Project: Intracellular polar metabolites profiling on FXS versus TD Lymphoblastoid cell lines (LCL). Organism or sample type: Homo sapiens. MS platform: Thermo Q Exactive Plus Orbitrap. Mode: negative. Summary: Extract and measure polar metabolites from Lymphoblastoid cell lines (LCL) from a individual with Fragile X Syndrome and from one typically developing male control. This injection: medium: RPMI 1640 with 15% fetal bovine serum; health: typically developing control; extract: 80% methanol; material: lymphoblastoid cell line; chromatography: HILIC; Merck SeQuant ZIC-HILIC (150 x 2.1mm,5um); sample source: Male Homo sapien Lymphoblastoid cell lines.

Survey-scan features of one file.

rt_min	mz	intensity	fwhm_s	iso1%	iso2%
8.37	293.099	7.0e4	11	-	-
8.37	122.032	6.0e4	16	-	-
8.37	170.045	5.7e4	11	-	-
8.37	193.123	4.1e4	13	-	-
8.38	404.105	1.8e5	9	13	-
8.40	100.984	2.5e5	63	-	-
8.40	453.074	1.4e5	9	12	-
8.40	259.013	1.0e5	13	-	-
8.40	116.927	6.6e4	23	-	-
8.40	475.055	6.1e4	8	-	-
8.40	159.102	5.9e4	13	-	-
8.40	99.007	5.1e4	19	-	-
8.42	231.062	1.9e5	12	-	-
8.45	243.062	3.3e5	12	-	-
8.45	210.078	1.4e5	23	-	-
8.45	212.094	1.1e5	11	-	-
8.45	119.060	9.9e4	21	-	-
8.45	158.035	8.2e4	4	-	-
8.45	156.056	7.3e4	11	-	-
8.45	239.105	7.3e4	3	-	-
8.45	125.899	6.8e4	7	-	-
8.45	151.061	6.5e4	7	-	-
8.45	145.086	6.3e4	20	-	-
8.45	182.046	5.6e4	13	-	-
8.45	153.066	5.4e4	7	-	-
8.45	131.090	5.3e4	6	-	-
8.45	108.044	5.3e4	10	-	-
8.45	188.093	4.7e4	7	-	-
8.45	227.105	4.6e4	4	-	-
8.45	136.039	4.6e4	7	-	-
8.45	92.032	4.4e4	6	-	-
8.47	175.024	3.7e5	11	-	-
8.47	152.534	3.5e5	11	-	-
8.47	261.073	3.2e5	9	13	-
8.47	123.901	2.3e5	70	-	-
8.47	657.115	5.5e4	9	35	27
8.47	105.935	5.2e4	11	-	-
8.47	328.047	4.7e4	9	-	-
8.47	406.002	4.7e4	10	-	-
8.49	635.145	2.6e5	9	20	-
8.49	613.161	2.5e5	8	31	8
8.49	305.045	7.0e4	15	-	-
8.50	377.114	4.0e4	11	-	-
8.52	166.017	2.4e5	10	-	-
8.52	593.145	1.9e5	7	25	-
8.52	76.519	8.9e4	11	-	-
8.52	135.030	7.3e4	9	-	-
8.52	304.061	6.7e4	13	-	-
8.52	657.123	5.8e4	9	-	-
8.52	133.991	5.4e4	17	-	-
8.52	421.066	1.5e5	9	-	-
8.52	618.253	4.4e4	10	-	-
8.54	200.056	2.8e5	16	-	-
8.54	87.007	2.8e5	39	-	-
8.54	225.099	1.4e5	13	-	-
8.54	189.040	7.2e4	30	-	-
8.54	497.096	7.0e4	10	19	-
8.54	423.030	4.8e4	14	-	-
8.54	475.113	4.6e4	10	-	-
8.55	488.163	2.9e5	13	-	-
8.55	475.098	8.2e4	9	24	-
8.55	254.078	6.9e4	12	-	-
8.55	632.269	5.6e4	10	42	-
8.56	73.028	4.2e5	20	-	-
8.56	78.958	3.4e5	6	-	-
8.56	115.039	3.1e5	9	-	-
8.56	309.076	2.1e5	11	-	-
8.56	95.979	1.4e5	106	-	-
8.56	250.093	9.5e4	9	27	-
8.56	127.039	8.8e4	7	-	-
8.56	111.044	7.6e4	106	-	-
8.56	329.063	7.4e4	13	-	-
8.56	156.066	6.1e4	19	-	-
8.56	88.003	5.0e4	11	-	-
8.56	338.067	4.9e4	11	-	-
8.56	306.122	4.6e4	6	-	-
8.56	241.012	4.6e4	8	-	-
8.57	308.098	1.5e5	7	-	-
8.57	521.133	7.5e4	6	-	-
8.57	337.051	5.2e4	8	-	-
8.57	293.043	4.6e4	16	-	-
8.59	146.101	3.2e5	10	-	-
8.59	146.063	2.8e5	10	-	-
8.59	152.001	6.7e4	10	-	-
8.59	139.006	6.6e4	10	-	-
8.59	489.166	6.2e4	13	49	-
8.59	335.075	5.6e4	9	-	-
8.59	382.100	5.6e4	9	-	-
8.59	244.023	4.2e4	5	-	-
8.59	331.046	5.3e4	12	-	-
8.59	349.019	5.0e4	8	-	-
8.61	186.025	1.6e5	13	-	-
8.61	293.099	1.2e5	7	-	-
8.61	203.056	1.2e5	11	-	-
8.61	196.072	1.2e5	10	-	-
8.61	337.063	1.1e5	8	-	-
8.61	110.984	9.2e4	10	-	-
8.61	202.003	7.5e4	10	-	-
8.61	183.970	6.7e4	7	-	-
8.61	265.148	6.3e4	11	-	-
8.61	489.143	4.4e4	11	25	-
8.62	315.069	1.5e5	10	25	-
8.64	124.050	4.3e5	4	-	-
8.64	90.008	4.2e5	6	-	-
8.64	202.073	3.1e5	4	-	-
8.64	198.078	2.8e5	4	-	-
8.64	80.964	2.6e5	16	-	-
8.64	129.018	2.4e5	11	-	-
8.64	119.024	2.2e5	6	-	-
8.64	213.089	2.1e5	6	-	-
8.64	225.089	2.0e5	3	-	-
8.64	228.089	1.1e5	7	-	-
8.64	239.105	1.1e5	3	-	-
8.64	159.030	1.0e5	4	-	-
8.64	230.105	9.4e4	4	-	-
8.64	237.089	7.9e4	6	-	-
8.64	97.106	7.8e4	10	-	-
8.64	240.089	7.7e4	4	-	-
8.64	242.104	7.7e4	4	-	-
8.64	226.073	7.6e4	4	-	-
8.64	232.084	7.3e4	4	-	-
8.64	129.031	7.3e4	8	-	-
8.64	110.043	7.2e4	7	-	-
8.64	97.028	6.8e4	56	-	-
8.64	141.127	6.7e4	53	-	-
8.64	242.068	6.3e4	4	-	-
8.64	245.971	6.3e4	13	-	-
8.64	268.096	6.2e4	4	-	-
8.64	259.095	5.8e4	4	-	-
8.64	267.100	5.7e4	4	-	-
8.64	230.068	5.4e4	4	-	-
8.64	246.099	5.4e4	4	-	-
8.64	227.105	5.3e4	4	-	-
8.64	498.133	5.2e4	8	-	-
8.64	253.085	5.0e4	4	-	-
8.64	281.116	5.0e4	4	-	-
8.64	278.116	4.5e4	4	-	-
8.64	270.111	4.2e4	4	-	-
8.64	225.186	4.2e4	6	-	-
8.64	331.055	4.2e4	11	-	-
8.64	257.079	4.2e4	4	-	-
8.64	359.045	4.1e4	8	-	-
8.64	273.111	4.1e4	6	-	-
8.64	254.105	4.1e4	4	-	-
8.66	134.046	4.3e5	43	-	-
8.66	133.032	3.9e5	4	-	-
8.66	103.998	2.2e5	87	-	-
8.66	195.006	9.1e4	8	-	-
8.66	101.034	5.8e4	13	-	-
8.66	126.055	4.7e4	30	-	-
8.66	222.044	4.5e4	4	10	-
8.66	397.115	4.1e4	8	-	-
8.68	191.019	3.3e5	43	-	-
8.68	175.043	2.4e5	8	-	-
8.68	267.072	2.0e5	10	15	-
8.68	213.016	1.9e5	13	-	-
8.68	83.012	8.5e4	45	-	-
8.68	183.102	7.6e4	118	-	-
8.68	242.221	6.6e4	5	-	-
8.68	173.117	5.5e4	50	-	-
8.68	226.048	5.5e4	9	-	-
8.71	95.960	3.5e5	14	-	-
8.71	125.899	7.8e4	18	-	-
8.71	172.105	5.8e4	9	-	-
8.71	351.094	4.9e4	10	-	-
8.73	152.011	4.0e5	11	-	-
8.73	138.066	1.8e5	6	-	-
8.73	280.036	1.1e5	10	-	-
8.73	161.082	1.1e5	7	-	-
8.73	200.094	9.4e4	7	-	-
8.73	132.018	8.8e4	13	-	-
8.73	132.038	8.6e4	9	-	-
8.73	189.040	5.8e4	19	-	-
8.73	140.071	5.6e4	22	-	-
8.73	157.116	5.3e4	26	-	-
8.73	167.071	4.8e4	42	-	-
8.73	337.094	4.6e4	8	-	-
8.73	295.228	4.1e4	89	-	-
8.73	301.066	2.0e5	7	8	-
8.75	132.035	2.8e5	9	-	-
8.75	80.964	2.7e5	13	-	-
8.75	133.026	2.1e5	14	-	-
8.75	160.061	1.7e5	11	-	-
8.75	315.097	1.7e5	9	15	-
8.75	177.040	1.3e5	40	-	-
8.75	184.037	8.5e4	11	-	-
8.75	122.032	6.4e4	49	-	-
8.75	116.006	4.6e4	9	-	-
8.75	199.097	4.5e4	13	-	-
8.75	247.039	4.0e4	10	-	-
8.76	246.063	4.0e4	14	-	-
8.78	300.049	4.2e5	12	14	-
8.78	174.088	1.0e5	10	-	-
8.78	131.082	9.2e4	10	-	-
8.78	145.086	6.3e4	48	-	-
8.78	144.974	4.7e4	42	-	-
8.78	108.044	4.2e4	19	-	-
8.80	206.958	5.7e4	7	-	-
8.80	135.019	4.2e4	6	-	-
8.82	136.050	2.7e5	7	-	-
8.82	205.960	1.7e5	11	-	-
8.82	172.009	9.2e4	10	-	-
8.82	127.014	5.7e4	43	-	-
8.82	155.070	5.3e4	6	-	-
8.82	243.028	4.2e4	10	-	-
8.83	558.065	8.6e4	11	18	-
8.85	154.011	2.7e5	13	-	-
8.85	87.044	2.5e5	37	-	-
8.85	132.019	1.2e5	7	-	-
8.85	207.955	6.4e4	11	-	-
8.87	115.058	5.7e4	16	-	-
8.87	156.110	5.4e4	38	-	-
8.87	337.079	5.2e4	12	10	-
8.87	125.899	4.9e4	10	-	-
8.87	144.066	4.1e4	6	-	-
8.90	171.006	4.3e5	11	-	-
8.90	173.008	1.2e5	11	-	-
8.90	186.040	5.6e4	11	-	-
8.92	74.023	3.5e5	12	-	-
8.92	134.046	3.1e5	25	-	-
8.92	334.126	1.8e5	10	15	-
8.92	224.023	8.0e4	10	-	-
8.92	474.147	7.5e4	12	31	-
8.92	229.012	5.2e4	9	-	-
8.92	146.027	4.9e4	14	-	-
8.92	126.019	4.0e4	11	-	-
8.92	466.003	4.4e4	14	22	13
8.94	147.067	3.2e5	19	-	-
8.94	138.066	2.4e5	6	-	-
8.94	80.964	2.4e5	10	-	-
8.94	94.003	1.9e5	12	-	-
8.94	152.046	1.8e5	6	-	-
8.94	133.040	1.6e5	9	-	-
8.94	134.071	1.5e5	12	-	-
8.94	111.055	1.4e5	13	-	-
8.94	201.078	1.4e5	24	-	-
8.94	108.055	1.3e5	13	-	-
8.94	76.003	1.3e5	6	-	-
8.94	191.057	1.2e5	23	-	-
8.94	135.030	1.2e5	6	-	-
8.94	162.078	1.2e5	6	-	-
8.94	174.066	1.2e5	6	-	-
8.94	204.089	1.1e5	11	-	-
8.94	200.094	1.1e5	14	-	-
8.94	137.046	1.1e5	10	-	-
8.94	84.019	1.1e5	6	-	-
8.94	178.061	1.0e5	10	-	-
8.94	165.077	9.5e4	9	-	-
8.94	203.057	9.2e4	7	-	-
8.94	211.073	9.0e4	10	-	-
8.94	115.014	8.9e4	12	-	-
8.94	98.035	8.9e4	10	-	-
8.94	104.024	8.8e4	4	-	-
8.94	159.030	8.5e4	6	-	-
8.94	151.062	8.4e4	6	-	-
8.94	100.003	7.8e4	46	-	-
8.94	164.057	7.1e4	4	-	-
8.94	182.046	6.6e4	6	-	-
8.94	169.051	5.9e4	9	-	-
8.94	141.030	5.9e4	10	-	-
8.94	80.973	5.8e4	27	-	-
8.94	176.082	5.7e4	9	-	-
8.94	220.084	5.5e4	4	-	-
8.94	162.030	5.5e4	19	-	-
8.94	157.116	5.2e4	6	-	-
8.94	156.066	4.5e4	6	-	-
8.94	187.073	4.4e4	9	-	-
8.94	213.078	4.4e4	7	-	-
8.94	162.040	4.4e4	6	-	-
8.95	448.005	7.0e4	9	11	-
8.97	428.027	4.6e4	13	-	-
8.97	162.959	4.3e4	6	-	-
8.97	468.130	9.6e4	7	16	-
8.97	404.105	4.5e4	10	-	-
8.97	532.135	4.0e4	9	33	-
9.00	421.066	1.2e5	10	15	-
9.02	133.013	2.0e5	13	-	-
9.02	125.899	5.1e4	13	-	-
9.02	274.105	4.3e4	13	-	-
9.02	323.029	1.8e5	10	20	-
9.02	260.024	7.4e4	12	-	-
9.04	210.028	3.4e5	10	-	-
9.04	175.024	1.5e5	12	-	-
9.04	243.100	7.9e4	23	8	-
9.04	94.040	6.6e4	4	-	-
9.04	156.056	6.0e4	6	-	-
9.04	218.068	4.8e4	13	-	-
9.04	360.016	8.1e4	8	-	-
9.06	78.958	4.1e5	6	-	-
9.06	99.007	7.8e4	23	-	-
9.06	251.004	4.9e4	16	-	-
9.06	313.045	4.1e4	9	-	-
9.09	100.984	2.5e5	32	-	-
9.09	617.060	4.0e4	13	44	-
9.11	273.038	7.5e4	11	-	-
9.11	650.038	4.8e4	8	-	-
9.12	628.058	3.2e5	12	18	3
9.12	398.956	8.7e4	6	-	-
9.12	606.127	5.7e4	10	-	-
9.14	268.916	5.8e4	6	-	-
9.14	94.992	5.2e4	35	-	-
9.14	613.141	3.8e5	10	25	6
9.14	476.075	1.2e5	10	16	-
9.16	246.968	1.5e5	8	-	-
9.16	258.038	4.5e4	9	-	-
9.16	650.040	4.4e4	8	-	-
9.17	511.108	1.1e5	8	16	-
9.17	324.946	4.4e4	10	-	-
9.19	80.964	2.5e5	17	-	-
9.19	481.108	1.3e5	8	19	10
9.19	203.067	9.4e4	7	-	-
9.19	167.107	4.1e4	22	-	-
9.19	253.050	3.0e5	7	8	5
9.19	233.078	5.3e4	12	-	-
9.21	229.083	1.4e5	9	-	-
9.21	225.089	1.4e5	3	-	-
9.21	169.051	6.7e4	7	-	-
9.21	176.082	6.3e4	13	-	-
9.21	104.024	6.1e4	9	-	-
9.21	156.056	5.9e4	7	-	-
9.21	188.093	5.9e4	12	-	-
9.21	223.074	5.9e4	3	-	-
9.21	217.073	5.5e4	12	-	-
9.21	162.030	5.5e4	9	-	-
9.21	142.040	5.0e4	7	-	-
9.21	167.057	4.8e4	32	-	-
9.21	158.054	4.6e4	6	-	-
9.21	97.003	4.4e4	9	-	-
9.21	213.078	4.2e4	16	-	-
9.21	228.932	4.0e4	10	-	-
9.23	116.927	1.1e5	13	-	-
9.23	199.133	4.8e4	46	-	-
9.23	466.124	4.4e4	7	15	-
9.23	136.862	4.0e4	15	-	-
9.24	404.105	2.3e5	7	13	4
9.26	172.957	1.6e5	9	-	-
9.26	162.959	7.8e4	13	-	-
9.26	377.086	7.4e4	8	7	29
9.26	131.045	7.3e4	13	-	-
9.26	180.957	6.2e4	9	-	-
9.26	140.965	5.0e4	9	-	-
9.26	194.905	4.8e4	12	-	-
9.28	91.029	3.5e5	6	-	-
9.28	74.992	1.9e5	48	-	-
9.31	347.040	1.3e5	10	-	-
9.31	193.035	7.6e4	10	-	-
9.31	80.010	5.7e4	43	-	-
9.31	84.019	4.6e4	6	-	-
9.33	167.996	1.1e5	7	-	-
9.33	259.971	6.5e4	3	-	-
9.33	238.910	4.0e4	5	-	-
9.34	239.034	4.2e4	6	-	-
9.36	170.996	2.1e5	26	-	-
9.36	130.998	1.7e5	7	-	-
9.36	261.029	1.4e5	7	10	-
9.36	439.086	8.8e4	10	16	-
9.36	336.888	8.7e4	7	-	-
9.36	404.054	5.8e4	19	-	-
9.36	229.012	3.8e5	9	-	-
9.36	434.865	8.8e4	8	-	-
9.36	434.852	4.5e4	10	-	-
9.36	532.828	4.0e4	19	-	-
9.38	87.044	2.8e5	128	-	-
9.38	259.013	1.8e5	8	-	-
9.38	326.989	1.5e5	9	5	-
9.38	138.019	6.9e4	25	-	-
9.40	74.023	3.2e5	29	-	-
9.40	265.148	4.9e4	71	-	-
9.43	189.078	4.1e5	4	-	-
9.43	172.062	3.9e5	4	-	-
9.43	149.046	3.5e5	6	-	-
9.43	93.008	3.5e5	6	-	-
9.43	119.024	3.4e5	4	-	-
9.43	110.035	3.2e5	17	-	-
9.43	177.077	3.2e5	4	-	-
9.43	162.066	3.1e5	10	-	-
9.43	160.051	3.1e5	4	-	-
9.43	144.056	3.1e5	4	-	-
9.43	173.046	3.0e5	4	-	-
9.43	187.062	3.0e5	4	-	-
9.43	198.078	2.9e5	4	-	-
9.43	137.035	2.8e5	7	-	-
9.43	158.046	2.7e5	4	-	-
9.43	146.071	2.6e5	4	-	-
9.43	184.062	2.5e5	4	-	-
9.43	216.089	2.4e5	4	-	-
9.43	80.964	2.4e5	40	-	-
9.43	133.040	2.3e5	4	-	-
9.43	150.030	2.3e5	4	-	-
9.43	213.089	2.2e5	4	-	-
9.43	190.073	2.2e5	4	-	-
9.43	210.078	2.0e5	4	-	-
9.43	146.035	2.0e5	6	-	-
9.43	116.024	2.0e5	4	-	-
9.43	160.062	2.0e5	4	-	-
9.43	214.073	2.0e5	4	-	-
9.43	164.046	2.0e5	4	-	-
9.43	191.057	1.9e5	4	-	-
9.43	123.019	1.9e5	4	-	-
9.43	228.089	1.8e5	3	-	-
